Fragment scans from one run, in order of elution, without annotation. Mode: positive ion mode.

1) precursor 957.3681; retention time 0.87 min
mass/charge, rel. int.
415.2180, 0.014
453.1656, 1.000
487.1031, 0.051
525.1676, 0.013
543.1650, 0.111
957.3668, 0.242

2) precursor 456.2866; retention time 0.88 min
mass/charge, rel. int.
59.0623, 0.068
88.1129, 0.528
156.1355, 0.024
219.0741, 0.039
230.2493, 0.027
306.1835, 0.013
342.1880, 0.021
360.1887, 0.048
421.3350, 0.041
439.2628, 0.024
439.3348, 0.053
454.7076, 0.024
456.2844, 1.000

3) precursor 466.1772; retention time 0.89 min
mass/charge, rel. int.
163.0166, 0.013
175.0157, 0.011
239.0465, 0.011
337.0240, 0.394
393.0852, 1.000
449.1480, 0.684
449.2032, 0.024
466.1758, 0.211

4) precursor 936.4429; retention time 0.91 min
mass/charge, rel. int.
119.0858, 0.077
135.0821, 0.019
281.1375, 0.086
393.0878, 0.064
397.1992, 0.024
415.2119, 1.000
432.2382, 0.291
449.1488, 0.492
466.1764, 0.014
505.2171, 0.059
522.2386, 0.205
616.1724, 0.045
919.4128, 0.054
936.4441, 0.561

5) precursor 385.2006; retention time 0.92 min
mass/charge, rel. int.
105.0706, 0.036
133.0651, 1.000
149.0936, 0.017
151.0786, 0.017
233.1249, 0.021
251.1289, 0.444
280.9910, 0.031
325.1690, 0.046
325.1971, 0.021
332.2792, 0.019
350.3052, 0.015
351.2943, 0.033
368.2871, 0.038
368.3833, 0.036

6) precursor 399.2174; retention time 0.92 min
mass/charge, rel. int.
83.0509, 0.031
119.0870, 0.096
129.0702, 0.022
175.0144, 0.037
199.0723, 0.033
227.0466, 0.119
256.9627, 0.017
283.1102, 0.052
287.0683, 0.207
299.1603, 0.042
338.9685, 0.041
342.0481, 0.017
343.1300, 1.000
356.9761, 0.014

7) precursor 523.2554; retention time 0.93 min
mass/charge, rel. int.
260.9934, 0.055
261.9962, 0.016
337.0242, 0.078
338.0274, 0.067
393.0870, 0.190
394.0902, 0.329
449.1481, 0.252
450.1527, 1.000
467.1783, 0.020
506.2153, 0.083

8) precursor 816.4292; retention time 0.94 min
mass/charge, rel. int.
119.0857, 0.174
133.0659, 0.071
251.1268, 0.430
261.1098, 0.090
263.1301, 0.094
281.1398, 0.091
385.2015, 0.362
402.2301, 0.263
415.2117, 1.000
432.2361, 0.393
439.2444, 0.282
457.2599, 0.137
474.2840, 0.476
816.4286, 0.282

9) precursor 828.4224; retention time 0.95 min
mass/charge, rel. int.
119.0866, 0.208
263.1310, 0.149
281.1442, 0.049
372.3093, 0.060
397.1985, 0.968
414.2271, 1.000
415.2100, 0.499
421.2275, 0.058
424.1782, 0.051
432.2404, 0.371
438.1929, 0.052
453.1668, 0.073
460.2640, 0.054
828.4115, 0.144

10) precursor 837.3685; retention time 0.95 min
mass/charge, rel. int.
416.2150, 0.035
422.2152, 0.043
423.1562, 0.763
423.2003, 0.026
432.2403, 0.020
435.1602, 0.022
437.1902, 0.057
438.1995, 0.058
439.1922, 0.046
453.1683, 1.000
455.1753, 0.048
495.2138, 0.452
543.1721, 0.021
837.3621, 0.264

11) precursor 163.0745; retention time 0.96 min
mass/charge, rel. int.
51.0262, 0.062
51.0345, 0.015
53.0417, 0.025
77.0406, 0.651
91.0556, 0.026
102.9696, 0.028
105.0346, 1.000
107.0513, 0.032
163.0766, 0.721

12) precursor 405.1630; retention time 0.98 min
mass/charge, rel. int.
119.0263, 0.045
133.0655, 0.072
175.0143, 0.120
187.1148, 0.050
227.0426, 0.040
254.1356, 0.039
293.0356, 0.198
337.1849, 0.058
343.2260, 0.036
349.0962, 0.756
388.1888, 0.165
388.2113, 0.047
388.2547, 0.067
405.1641, 1.000

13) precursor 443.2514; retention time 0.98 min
mass/charge, rel. int.
59.0630, 1.000
119.0888, 0.398
120.0920, 0.092
135.1280, 0.098
147.1155, 0.170
244.9957, 0.176
260.9244, 0.091
263.1235, 0.273
305.2409, 0.196
322.9818, 0.151
323.0092, 0.202
357.0137, 0.159
365.1880, 0.161
425.3214, 0.231

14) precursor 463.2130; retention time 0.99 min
mass/charge, rel. int.
59.0639, 0.162
119.0896, 0.022
325.2058, 0.161
343.0514, 0.055
359.1957, 0.057
360.9942, 0.038
381.0990, 0.087
390.1536, 0.039
403.2030, 0.020
403.2427, 0.020
407.0764, 0.100
446.3127, 0.084
463.2129, 1.000

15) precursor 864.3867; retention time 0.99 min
mass/charge, rel. int.
119.0796, 0.045
163.0746, 0.373
184.0759, 0.093
343.1532, 0.503
360.1771, 0.266
393.0794, 0.080
449.1478, 1.000
466.1786, 0.074
468.3096, 0.310
496.2269, 0.076
505.2181, 0.116
522.2382, 0.321
522.2646, 0.118
864.3753, 0.333

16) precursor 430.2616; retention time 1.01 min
mass/charge, rel. int.
88.1129, 0.961
119.0879, 0.109
133.0637, 0.295
133.0818, 0.054
134.1108, 0.063
199.1081, 0.055
251.1306, 0.189
279.1204, 0.140
357.1451, 0.059
395.1771, 0.046
413.1928, 0.288
413.2115, 0.171
413.3299, 0.111
430.2583, 1.000

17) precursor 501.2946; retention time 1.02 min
mass/charge, rel. int.
59.0625, 0.230
83.0903, 0.019
102.1315, 0.053
119.0850, 0.103
272.2610, 0.069
415.2173, 0.043
441.1137, 0.066
441.1315, 0.066
442.1295, 0.088
445.1622, 0.077
484.1786, 0.069
501.2903, 1.000

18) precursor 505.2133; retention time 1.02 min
mass/charge, rel. int.
105.0698, 0.055
105.0778, 0.027
120.0856, 0.020
337.0252, 0.372
393.0890, 0.945
445.1155, 0.038
445.2287, 0.038
449.1490, 1.000
488.2632, 0.355

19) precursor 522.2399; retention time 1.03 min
mass/charge, rel. int.
105.0701, 0.012
260.9931, 0.051
337.0235, 0.120
393.0853, 0.401
449.1478, 1.000
466.1708, 0.018
505.2180, 0.122
522.2363, 0.149

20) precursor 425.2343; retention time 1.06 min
mass/charge, rel. int.
119.0844, 0.444
133.0624, 0.139
149.0266, 0.053
159.1142, 0.543
159.1372, 0.055
172.9782, 0.115
178.1243, 0.058
187.1106, 0.310
201.1646, 0.124
240.1543, 0.051
275.1633, 0.073
278.9955, 0.110
408.1658, 0.044
425.2294, 1.000

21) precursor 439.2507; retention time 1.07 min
mass/charge, rel. int.
88.1153, 0.115
98.9754, 0.070
119.0863, 1.000
127.0935, 0.059
133.0651, 0.206
172.9476, 0.069
214.9556, 0.563
239.1474, 0.176
240.1570, 0.107
256.9619, 0.239
258.9420, 0.113
261.1113, 0.694
319.1469, 0.157
386.3210, 0.241

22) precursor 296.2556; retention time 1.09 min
mass/charge, rel. int.
57.0728, 0.033
121.0298, 0.035
149.0235, 1.000
167.0372, 0.012
205.0879, 0.109
219.1346, 0.012
223.0942, 0.018
278.2494, 0.017
279.1606, 0.161
279.1901, 0.011
279.2347, 0.029

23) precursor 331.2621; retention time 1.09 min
mass/charge, rel. int.
91.0552, 0.661
92.0582, 0.338
105.0719, 0.063
133.1070, 0.053
149.0229, 0.955
150.0274, 0.577
205.0862, 0.175
206.0895, 0.292
240.0765, 0.075
295.2291, 0.090
313.1430, 0.083
313.2525, 0.061
314.1486, 1.000
331.2651, 0.615

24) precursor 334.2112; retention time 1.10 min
mass/charge, rel. int.
137.1371, 0.034
154.0827, 0.048
299.2148, 0.232
317.2660, 0.136
334.2116, 1.000

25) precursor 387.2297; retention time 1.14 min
mass/charge, rel. int.
88.1097, 0.120
159.0801, 0.164
173.1306, 0.123
215.1441, 0.172
216.1463, 0.433
219.1426, 0.140
220.1442, 0.223
313.1221, 0.422
314.1263, 1.000
327.0832, 0.120
331.1258, 0.129
369.2774, 0.146
370.1906, 0.539
370.2125, 0.198

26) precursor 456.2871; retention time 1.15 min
mass/charge, rel. int.
59.0623, 0.122
60.0664, 0.014
88.1135, 0.171
149.0189, 0.008
156.1361, 0.278
179.1421, 0.025
321.1245, 0.022
337.2090, 0.023
396.2136, 0.012
402.9733, 0.037
439.2430, 0.013
456.2872, 1.000

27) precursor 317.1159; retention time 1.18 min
mass/charge, rel. int.
98.9764, 0.083
196.9160, 0.061
196.9531, 0.132
214.9547, 0.056
256.9635, 0.437
264.2380, 0.165
274.9740, 0.063
281.2474, 0.055
282.2536, 0.226
299.2741, 0.057
300.2216, 0.057
300.2607, 0.255
300.2746, 0.090
317.1136, 1.000

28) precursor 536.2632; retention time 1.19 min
mass/charge, rel. int.
105.0715, 0.093
184.0717, 0.147
260.9899, 0.087
279.1165, 0.108
281.0539, 0.052
299.0705, 0.036
326.9854, 0.037
337.0215, 0.178
393.0855, 0.466
399.1841, 0.108
449.1420, 0.373
449.1731, 0.060
519.2330, 1.000
536.2610, 0.414

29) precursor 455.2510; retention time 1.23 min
mass/charge, rel. int.
59.0625, 0.770
104.1038, 0.134
105.1115, 0.213
119.0887, 0.092
184.0689, 0.148
355.2328, 0.309
384.3347, 0.214
455.2449, 1.000

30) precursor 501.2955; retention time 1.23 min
mass/charge, rel. int.
59.0636, 0.284
274.2675, 0.017
442.2633, 0.093
501.2964, 1.000

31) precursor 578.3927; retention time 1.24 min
mass/charge, rel. int.
104.1073, 0.019
184.0731, 0.218
395.0965, 0.012
451.1588, 0.021
502.3251, 0.049
520.3370, 1.000
561.2675, 0.010
578.3903, 0.109

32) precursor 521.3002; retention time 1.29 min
mass/charge, rel. int.
60.0829, 0.012
86.0979, 0.042
104.1082, 0.199
105.1110, 0.054
125.0001, 0.063
166.0627, 0.016
184.0737, 1.000
185.0766, 0.319
258.1104, 0.022
259.1132, 0.011
338.2774, 0.038
444.2583, 0.022
503.3325, 0.451
519.6754, 0.052

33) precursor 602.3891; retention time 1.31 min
mass/charge, rel. int.
104.1074, 0.045
184.0735, 0.110
486.2867, 0.022
526.3320, 0.050
542.3087, 0.020
544.3398, 1.000
602.3882, 0.084

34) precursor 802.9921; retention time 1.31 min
mass/charge, rel. int.
104.1085, 0.090
184.0723, 0.097
483.2449, 0.104
483.2671, 0.038
484.2622, 0.118
502.3222, 0.035
507.2474, 0.058
520.3379, 0.501
522.3232, 0.032
542.3228, 0.577
543.3254, 0.072
544.3442, 0.240
566.3234, 0.404
802.9921, 1.000

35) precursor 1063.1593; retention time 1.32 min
mass/charge, rel. int.
184.0723, 0.021
502.3268, 0.014
520.3405, 0.188
526.3289, 0.017
542.3192, 0.031
543.3290, 0.020
544.3380, 0.173
623.4395, 0.013
647.4357, 0.016
803.4865, 0.012
1039.6854, 0.021
1060.2968, 0.014
1061.6520, 0.014
1063.1583, 1.000

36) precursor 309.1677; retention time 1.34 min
mass/charge, rel. int.
67.0586, 0.048
86.1030, 0.072
99.0454, 0.058
105.0687, 0.080
133.0642, 1.000
145.1005, 0.164
159.0777, 0.074
159.1096, 0.049
159.1173, 0.147
162.9438, 0.037
187.1185, 0.107
231.1049, 0.332
249.1136, 0.386
291.2639, 0.100

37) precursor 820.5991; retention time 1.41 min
mass/charge, rel. int.
89.0610, 0.007
133.0862, 0.020
177.1123, 0.013
221.1378, 0.006
309.1907, 0.005
459.2492, 0.021
518.3209, 0.169
520.3400, 0.008
542.3220, 0.041
635.3853, 0.104
803.5745, 0.019
820.5988, 1.000

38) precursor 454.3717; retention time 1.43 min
mass/charge, rel. int.
89.0625, 0.129
133.0863, 0.162
149.0219, 0.050
177.1106, 0.070
184.0707, 0.022
195.1272, 0.023
239.1548, 0.038
283.1740, 0.499
287.2579, 0.021
419.3492, 0.034
437.2633, 0.086
437.3106, 0.026
437.3450, 0.391
454.3770, 1.000

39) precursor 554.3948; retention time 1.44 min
mass/charge, rel. int.
184.0734, 0.450
478.3295, 0.030
496.3401, 1.000

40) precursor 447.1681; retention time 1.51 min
mass/charge, rel. int.
165.0316, 0.024
223.0528, 0.028
259.0134, 0.028
267.1646, 0.527
279.1084, 0.026
285.1727, 0.233
327.1861, 0.259
327.2249, 0.039
335.1721, 0.034
345.1902, 0.140
387.2049, 0.077
387.2399, 0.083
391.1190, 0.058
447.1690, 1.000

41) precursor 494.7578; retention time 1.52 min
mass/charge, rel. int.
104.1066, 0.227
124.9973, 0.026
184.0701, 1.000
184.0914, 0.249
365.1839, 0.175
459.3542, 0.049
476.3205, 0.579
476.3404, 0.250

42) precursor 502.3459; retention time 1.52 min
mass/charge, rel. int.
104.1075, 0.016
131.0103, 0.011
133.0853, 0.012
161.0180, 0.016
165.0883, 0.010
291.2370, 0.028
313.2739, 0.070
319.2851, 0.032
359.2113, 0.056
399.2506, 0.018
443.2774, 0.267
485.3489, 0.125
500.7392, 0.010
502.3501, 1.000

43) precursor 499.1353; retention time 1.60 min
mass/charge, rel. int.
86.0983, 0.067
104.1079, 0.284
105.1106, 0.152
125.0013, 0.068
184.0734, 1.000
185.0767, 0.640
186.0777, 0.697
187.0785, 0.151
314.2761, 0.054
443.2742, 0.062
479.3346, 0.084
480.3380, 0.116
481.3375, 0.682
496.3395, 0.246

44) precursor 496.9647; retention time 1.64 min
mass/charge, rel. int.
60.0831, 0.019
86.0977, 0.064
104.1080, 0.234
105.1112, 0.029
124.9999, 0.105
166.0625, 0.031
184.0735, 1.000
185.0761, 0.134
258.1110, 0.032
313.2745, 0.059
314.2775, 0.028
419.2575, 0.022
478.3307, 0.243
479.3338, 0.187

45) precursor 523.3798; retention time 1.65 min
mass/charge, rel. int.
86.0981, 0.024
104.1078, 0.037
105.1117, 0.010
124.9997, 0.045
184.0736, 1.000
185.0767, 0.273
340.2950, 0.015
505.3492, 0.141
521.6803, 0.014

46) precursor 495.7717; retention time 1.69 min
mass/charge, rel. int.
60.0828, 0.012
86.0969, 0.049
104.1072, 0.238
124.9988, 0.065
166.0619, 0.021
184.0727, 1.000
258.1102, 0.028
313.2734, 0.064
419.2532, 0.021
478.3286, 0.394

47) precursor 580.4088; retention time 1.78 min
mass/charge, rel. int.
104.1077, 0.021
184.0732, 0.111
504.3452, 0.050
522.3549, 1.000
580.4077, 0.125

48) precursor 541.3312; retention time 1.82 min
mass/charge, rel. int.
104.1084, 0.074
240.0993, 0.018
321.2110, 0.022
339.2206, 0.013
339.2889, 0.034
445.2043, 0.019
445.2710, 0.012
457.2011, 0.051
475.2207, 0.022
501.2287, 0.023
504.2770, 0.028
504.3440, 0.150
511.7905, 0.052
541.3302, 1.000

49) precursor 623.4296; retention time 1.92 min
mass/charge, rel. int.
184.0730, 0.273
185.0770, 0.041
343.1943, 1.000
361.2107, 0.028
479.3239, 0.013
504.3490, 0.023
510.3549, 0.019
522.3536, 0.101
561.3051, 0.017
563.1891, 0.010
563.2812, 0.012
621.4375, 0.031

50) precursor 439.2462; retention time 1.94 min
mass/charge, rel. int.
135.0789, 0.010
207.1016, 0.014
263.1314, 0.017
267.2880, 0.014
319.1949, 1.000
320.2004, 0.025
337.2053, 0.202
379.2141, 0.168
439.2493, 0.089

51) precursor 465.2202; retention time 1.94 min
mass/charge, rel. int.
119.0858, 0.096
197.0666, 0.054
197.0747, 0.120
220.1245, 0.315
222.1404, 0.052
223.1457, 0.135
225.0653, 0.059
234.1389, 0.058
235.1467, 1.000
237.1632, 0.299
281.1108, 0.123
299.1260, 0.060
313.1311, 0.093
331.1476, 0.639

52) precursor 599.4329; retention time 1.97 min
mass/charge, rel. int.
163.1109, 0.031
219.1726, 0.076
319.1945, 1.000
337.2072, 0.245
364.1887, 0.068
453.1879, 0.032
470.2231, 0.055
482.3521, 0.026
511.3623, 0.039
512.3632, 0.136
526.2935, 0.137
529.3293, 0.045
582.3522, 0.035
599.4340, 0.761

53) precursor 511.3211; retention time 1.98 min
mass/charge, rel. int.
86.0976, 0.045
104.1081, 0.225
105.1112, 0.067
125.0000, 0.061
166.0635, 0.019
184.0739, 1.000
185.0768, 0.307
258.1113, 0.025
259.1163, 0.016
327.2898, 0.020
328.2936, 0.065
434.2756, 0.031
493.3488, 0.529
509.7207, 0.052

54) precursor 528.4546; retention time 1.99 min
mass/charge, rel. int.
89.0609, 0.211
90.0648, 0.055
104.1078, 0.049
133.0861, 0.317
134.0896, 0.162
135.0924, 0.080
177.1118, 0.125
178.1156, 0.101
327.2033, 0.399
328.2036, 0.975
329.2069, 1.000
469.2545, 0.050
469.2871, 0.434
511.4111, 0.395

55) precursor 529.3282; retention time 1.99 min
mass/charge, rel. int.
104.1077, 0.078
162.9484, 0.024
327.2947, 0.030
329.2095, 0.027
330.2074, 0.017
433.1969, 0.017
445.1985, 0.017
470.2665, 0.011
492.2758, 0.024
492.3445, 0.112
499.7910, 0.062
512.4171, 0.016
527.6259, 0.015
529.3310, 1.000

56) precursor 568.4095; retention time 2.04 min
mass/charge, rel. int.
104.1083, 0.026
184.0730, 0.119
492.3435, 0.056
510.3535, 1.000
568.4069, 0.113

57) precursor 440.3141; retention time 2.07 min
mass/charge, rel. int.
88.1147, 0.029
89.0609, 0.070
133.0858, 0.054
134.0893, 0.049
239.1490, 0.125
240.1523, 0.245
241.1535, 0.255
268.2895, 0.041
320.1962, 0.043
379.2559, 0.040
397.2715, 0.188
422.3026, 0.218
423.3558, 0.244
440.3134, 1.000

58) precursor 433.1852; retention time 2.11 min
mass/charge, rel. int.
57.0720, 0.078
147.1165, 0.227
159.0797, 0.085
205.0414, 0.057
213.1646, 0.062
215.1429, 0.240
223.0517, 0.425
243.1757, 0.073
244.9964, 0.257
271.2057, 0.303
279.1149, 0.403
321.0291, 0.615
335.1781, 0.579
377.0930, 1.000

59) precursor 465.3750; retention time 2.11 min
mass/charge, rel. int.
195.0465, 0.212
213.0518, 0.360
259.0130, 0.534
283.1761, 0.349
293.3048, 0.626
311.3149, 0.594
345.2085, 1.000
391.2782, 0.191
405.2333, 0.195
409.1154, 0.224
443.3172, 0.175
447.2956, 0.242
447.3148, 0.649
448.2529, 0.176

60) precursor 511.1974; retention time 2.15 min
mass/charge, rel. int.
86.0963, 0.012
104.1083, 0.059
105.1081, 0.019
125.0000, 0.024
184.0729, 0.289
185.0756, 0.085
328.2996, 0.017
453.1772, 0.011
453.6978, 0.014
455.1367, 0.852
473.1475, 0.107
493.3482, 0.109
509.5279, 0.011
511.1985, 1.000

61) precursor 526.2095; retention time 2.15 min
mass/charge, rel. int.
89.0607, 0.042
133.0854, 0.067
177.1118, 0.033
184.0730, 0.674
185.0766, 0.263
186.0777, 0.207
223.0516, 0.101
327.2018, 0.236
397.0605, 0.059
453.1224, 0.225
508.3668, 0.080
509.1871, 1.000
509.4041, 0.087
526.2148, 0.082

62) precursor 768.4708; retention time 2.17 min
mass/charge, rel. int.
263.2353, 0.037
279.1155, 0.016
280.1094, 0.020
280.2663, 0.062
321.0263, 0.036
335.1751, 0.057
377.0897, 0.216
433.1537, 1.000
489.2214, 0.160
511.1893, 0.034
530.3620, 0.021
709.3562, 0.016
712.4096, 0.170
768.4696, 0.343

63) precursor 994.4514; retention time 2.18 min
mass/charge, rel. int.
321.0279, 0.034
335.1768, 0.029
377.0906, 0.202
431.7641, 0.013
433.1537, 1.000
451.1588, 0.016
464.3108, 0.014
489.2160, 0.917
506.2412, 0.321
546.3485, 0.012
865.2939, 0.297
921.3614, 0.151
977.4213, 0.337
994.4514, 0.438

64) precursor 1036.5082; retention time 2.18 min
mass/charge, rel. int.
119.0853, 0.035
133.0652, 0.012
263.1271, 0.020
307.1170, 0.023
397.2000, 0.066
411.1819, 0.033
531.2739, 1.000
547.2702, 0.022
548.3002, 0.458
1036.5115, 0.250

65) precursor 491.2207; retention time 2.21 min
mass/charge, rel. int.
147.0207, 0.159
147.1173, 0.060
149.0253, 0.061
322.0306, 0.155
323.0312, 0.224
323.0489, 0.067
378.0940, 0.310
379.1003, 0.776
420.7645, 0.051
434.1569, 0.260
434.1885, 0.078
435.1621, 0.561
435.2288, 0.052
491.2222, 1.000

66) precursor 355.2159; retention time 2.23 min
mass/charge, rel. int.
98.9764, 0.011
294.2620, 0.011
295.1937, 1.000
313.2045, 0.389
331.2156, 0.038
355.2174, 0.115

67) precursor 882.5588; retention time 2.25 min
mass/charge, rel. int.
195.1227, 0.271
377.3234, 0.604
394.3527, 1.000
531.2711, 0.065
532.2785, 0.170
533.2812, 0.229
546.3561, 0.052
548.2998, 0.061
549.3026, 0.108
550.3063, 0.118
626.3292, 0.124
822.5529, 0.300
846.5582, 0.063
864.5833, 0.181

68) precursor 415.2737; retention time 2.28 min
mass/charge, rel. int.
98.9741, 0.013
119.0847, 0.025
295.1943, 1.000
303.0826, 0.012
313.2047, 0.411
331.2143, 0.033
355.2160, 0.247
355.2517, 0.024
373.2252, 0.078

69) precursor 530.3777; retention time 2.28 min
mass/charge, rel. int.
86.0958, 0.007
104.1082, 0.011
131.0063, 0.011
274.2744, 0.009
285.2791, 0.007
291.2877, 0.008
341.3051, 0.132
347.3129, 0.045
427.2778, 0.012
471.3058, 0.349
528.6742, 0.007
530.3789, 1.000

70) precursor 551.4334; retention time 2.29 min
mass/charge, rel. int.
119.0861, 0.178
120.0888, 0.092
125.0000, 0.042
133.0632, 0.091
184.0723, 1.000
185.0761, 0.180
237.1655, 0.034
238.1711, 0.047
279.1218, 0.040
295.1926, 0.445
313.2058, 0.249
533.3740, 0.081
533.3919, 0.037
534.2887, 0.635

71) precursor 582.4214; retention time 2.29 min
mass/charge, rel. int.
104.1083, 0.014
184.0728, 0.222
506.3610, 0.054
524.3704, 1.000
582.4214, 0.143

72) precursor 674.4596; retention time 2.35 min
mass/charge, rel. int.
89.0597, 0.115
133.0860, 0.217
177.1125, 0.147
184.0739, 0.628
451.1476, 0.100
459.2855, 0.236
460.2820, 0.598
461.2869, 0.821
546.3489, 1.000
614.1785, 0.185
615.3602, 0.113
639.4456, 0.324
657.3251, 0.274
657.5066, 0.403

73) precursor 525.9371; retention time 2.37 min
mass/charge, rel. int.
86.0978, 0.054
104.1077, 0.230
105.1108, 0.065
125.0000, 0.086
166.0628, 0.024
184.0734, 1.000
185.0763, 0.280
186.0781, 0.028
258.1095, 0.023
342.3090, 0.059
448.2903, 0.022
507.3635, 0.405
508.3667, 0.060
523.6875, 0.029

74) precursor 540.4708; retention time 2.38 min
mass/charge, rel. int.
89.0606, 0.125
133.0861, 0.243
177.1115, 0.119
221.1386, 0.033
239.1493, 0.027
283.1750, 0.037
309.1930, 0.010
327.2018, 1.000
523.4207, 0.191
538.7177, 0.017

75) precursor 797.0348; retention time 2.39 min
mass/charge, rel. int.
104.1071, 0.068
184.0726, 0.057
386.0613, 0.011
487.2780, 0.181
506.3598, 0.081
522.7073, 0.011
524.3701, 0.779
525.3750, 0.015
535.3545, 0.014
538.3832, 0.016
546.3507, 1.000
547.3558, 0.025
785.4259, 0.016
797.0362, 0.916

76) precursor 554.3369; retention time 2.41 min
mass/charge, rel. int.
147.0207, 0.100
184.0755, 0.078
214.0834, 0.053
223.0643, 0.087
321.0309, 0.269
355.0678, 0.081
371.0936, 0.153
377.0898, 0.647
433.1528, 0.255
481.1302, 0.073
496.3471, 0.069
537.1901, 1.000
546.3483, 0.191
554.3335, 0.384

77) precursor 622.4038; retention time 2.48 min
mass/charge, rel. int.
104.1073, 0.071
162.9464, 0.021
184.0728, 0.315
323.2235, 0.012
447.2183, 0.047
459.2179, 0.054
477.2295, 0.028
503.2445, 0.045
506.2909, 0.124
510.7677, 0.021
524.3684, 0.019
562.3176, 0.180
563.2653, 0.011
622.4047, 1.000

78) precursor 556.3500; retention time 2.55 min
mass/charge, rel. int.
104.1074, 0.123
184.0753, 0.044
335.1830, 0.033
357.0704, 0.050
367.3198, 0.032
373.3249, 0.029
433.1534, 0.094
497.3241, 0.490
506.3505, 0.034
526.8145, 0.046
532.3780, 0.030
539.2510, 0.031
539.3325, 0.029
556.3566, 1.000

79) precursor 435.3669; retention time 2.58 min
mass/charge, rel. int.
89.0582, 0.115
133.0845, 0.320
239.1525, 1.000
336.3458, 0.163
417.2446, 0.181
417.3643, 0.045

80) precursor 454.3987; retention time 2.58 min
mass/charge, rel. int.
89.0589, 0.109
90.0618, 0.037
133.0851, 0.114
134.0874, 0.071
149.0231, 0.047
151.0968, 0.037
177.1128, 0.042
178.1156, 0.047
179.1134, 0.035
239.1483, 0.252
240.1503, 0.474
241.1525, 0.478
437.3710, 0.610
454.4002, 1.000

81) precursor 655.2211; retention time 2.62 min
mass/charge, rel. int.
337.0230, 0.040
393.0854, 0.044
394.0898, 0.036
469.1168, 0.021
470.1205, 0.028
525.1796, 0.085
526.1830, 0.133
581.2421, 0.210
582.2440, 0.352
636.2599, 0.027
637.3052, 0.265
638.3069, 1.000
639.3237, 0.030
639.9612, 0.033

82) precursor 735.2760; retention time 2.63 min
mass/charge, rel. int.
184.0684, 0.015
599.8040, 0.051
600.3042, 0.011
600.3134, 0.005
705.2520, 0.014
711.2655, 0.006
735.2721, 1.000

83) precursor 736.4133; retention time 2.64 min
mass/charge, rel. int.
83.0845, 0.013
100.1109, 0.114
184.0746, 0.024
581.2278, 0.012
637.3071, 0.056
638.3263, 0.014
656.2890, 0.014
684.2612, 0.019
697.7720, 0.011
706.2583, 0.022
714.2726, 0.029
719.4512, 0.006
734.0442, 0.011
736.4113, 1.000

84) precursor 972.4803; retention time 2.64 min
mass/charge, rel. int.
525.1801, 0.033
581.2427, 0.198
582.2483, 0.011
635.2593, 0.015
637.3042, 1.000
638.3127, 0.084
654.3313, 0.377
655.3334, 0.024
972.4827, 0.187

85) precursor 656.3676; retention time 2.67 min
mass/charge, rel. int.
337.0236, 0.014
338.0264, 0.015
339.0290, 0.012
394.0891, 0.021
395.0915, 0.018
471.1221, 0.014
526.1829, 0.055
527.1862, 0.100
581.2438, 0.013
582.2463, 0.147
583.2487, 0.383
637.2782, 0.023
638.3089, 0.065
639.3100, 1.000

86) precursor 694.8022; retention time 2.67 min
mass/charge, rel. int.
59.0618, 0.076
394.0917, 0.056
525.1721, 0.103
526.1787, 0.104
527.1904, 0.079
579.5461, 0.094
581.2361, 0.444
582.2463, 0.162
583.2457, 0.366
637.3055, 1.000
656.2830, 0.341
665.2861, 0.100
686.2895, 0.526
694.8010, 0.857

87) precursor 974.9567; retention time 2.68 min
mass/charge, rel. int.
581.2418, 0.154
582.2454, 0.097
583.2460, 0.063
637.3046, 1.000
638.3074, 0.549
639.3079, 0.503
640.3157, 0.211
641.3165, 0.052
654.3287, 0.243
655.3373, 0.135
656.3384, 0.117
657.3340, 0.052
659.2866, 0.521
974.9611, 0.718

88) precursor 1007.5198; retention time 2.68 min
mass/charge, rel. int.
88.1118, 0.050
319.2926, 0.025
354.3342, 0.074
581.2424, 0.118
637.3043, 1.000
638.3032, 0.071
654.3293, 0.216
659.2789, 0.051
724.4071, 0.761
725.4185, 0.056
737.2812, 0.037
947.5163, 0.154
990.6415, 0.072
1007.5245, 0.155

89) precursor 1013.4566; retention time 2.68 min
mass/charge, rel. int.
376.3214, 0.046
377.3188, 0.034
637.3073, 0.167
638.3121, 0.040
654.3273, 0.019
659.2880, 0.026
735.2725, 0.045
735.2966, 0.022
736.4197, 0.086
893.2542, 0.048
974.4313, 0.142
974.9296, 1.000
975.4340, 0.102
1013.4589, 0.328

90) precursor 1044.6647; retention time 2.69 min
mass/charge, rel. int.
195.1212, 0.213
391.2849, 0.014
391.3410, 0.464
408.3678, 1.000
581.2450, 0.036
637.3032, 0.323
654.3346, 0.127
974.4301, 0.053
974.9309, 0.268
975.4325, 0.076
975.9333, 0.054
984.5280, 0.097
1014.4523, 0.051
1044.6628, 0.151

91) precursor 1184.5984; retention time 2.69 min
mass/charge, rel. int.
119.0845, 0.025
263.1272, 0.013
307.1151, 0.014
397.2005, 0.053
411.1796, 0.026
531.2746, 1.000
548.3007, 0.104
637.3062, 0.085
654.3347, 0.029
1184.6019, 0.446

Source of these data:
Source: Rattus norvegicus
Sample: genotype: high capacity runner; method: reversed phase LC-QTOF; time: 52 weeks of diet; feeding state: Fed; material: plasma; treatment: caloric restriction 40%
Project: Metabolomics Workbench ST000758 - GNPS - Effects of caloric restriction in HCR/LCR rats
